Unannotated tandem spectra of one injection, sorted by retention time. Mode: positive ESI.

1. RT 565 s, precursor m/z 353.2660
- VS (>50%): 353.266
- W (<5%): 226.953, 295.195, 301.142, 301.212, 313.273, 325.234, 327.226, 337.234

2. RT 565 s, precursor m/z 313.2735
- VS (>50%): 295.195

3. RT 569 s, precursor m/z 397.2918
- VS (>50%): 397.293
- S (20-50%): 158.964, 281.050, 283.262, 320.866

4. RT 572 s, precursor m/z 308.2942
- VS (>50%): 158.964

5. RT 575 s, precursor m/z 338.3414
- VS (>50%): 158.965, 252.877

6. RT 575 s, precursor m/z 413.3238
- VS (>50%): 413.323
- M (5-20%): 158.965, 320.864

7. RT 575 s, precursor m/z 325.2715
- VS (>50%): 252.877

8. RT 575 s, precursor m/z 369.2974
- VS (>50%): 158.965, 252.877, 369.301

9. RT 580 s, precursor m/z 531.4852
- VS (>50%): 282.280
- M (5-20%): 310.312, 430.916, 441.323, 457.350, 472.900, 489.298, 494.566

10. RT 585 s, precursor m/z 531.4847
- VS (>50%): 531.487
- W (<5%): 253.265, 255.253, 393.244, 407.332, 427.317, 430.915, 437.188, 444.313, 515.280

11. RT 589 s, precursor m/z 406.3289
- VS (>50%): 310.928, 320.864, 362.926
- S (20-50%): 360.324

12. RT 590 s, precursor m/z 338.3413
- VS (>50%): 90.978, 320.864

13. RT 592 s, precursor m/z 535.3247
- VS (>50%): 535.324
- S (20-50%): 509.342
- M (5-20%): 265.962, 352.898, 377.188, 404.915, 430.299, 444.315, 473.275, 485.358, 517.299, 519.263, 533.335

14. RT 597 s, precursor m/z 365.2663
- VS (>50%): 226.952
- S (20-50%): 252.876, 320.864
- M (5-20%): 343.220

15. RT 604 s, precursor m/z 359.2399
- VS (>50%): 331.211

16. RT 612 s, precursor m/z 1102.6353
- VS (>50%): 1058.671
- M (5-20%): 1102.635

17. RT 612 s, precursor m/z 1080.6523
- VS (>50%): 1058.671
- S (20-50%): 685.448, 1036.689
- M (5-20%): 1018.679, 1080.652
- W (<5%): 937.622

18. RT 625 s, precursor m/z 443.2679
- VS (>50%): 323.226
- W (<5%): 344.877

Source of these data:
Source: Bacillus
Mass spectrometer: Waters Vion IMS QTof
Extract: ethyl acetate
Material: fermentation broth supernatant
Strain: Bacillus phylogenetic group B1
Sample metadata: chromatography: Reversed phase; ACQUITY UPLC BEH C18 (50 x 2.1mm,1.7um)
Title: Metabolomics and Molecular Networking-Guided Screening of Bacillus-Derived Bioactive Compounds Against a Highly Lethal Vibrio Species
Repository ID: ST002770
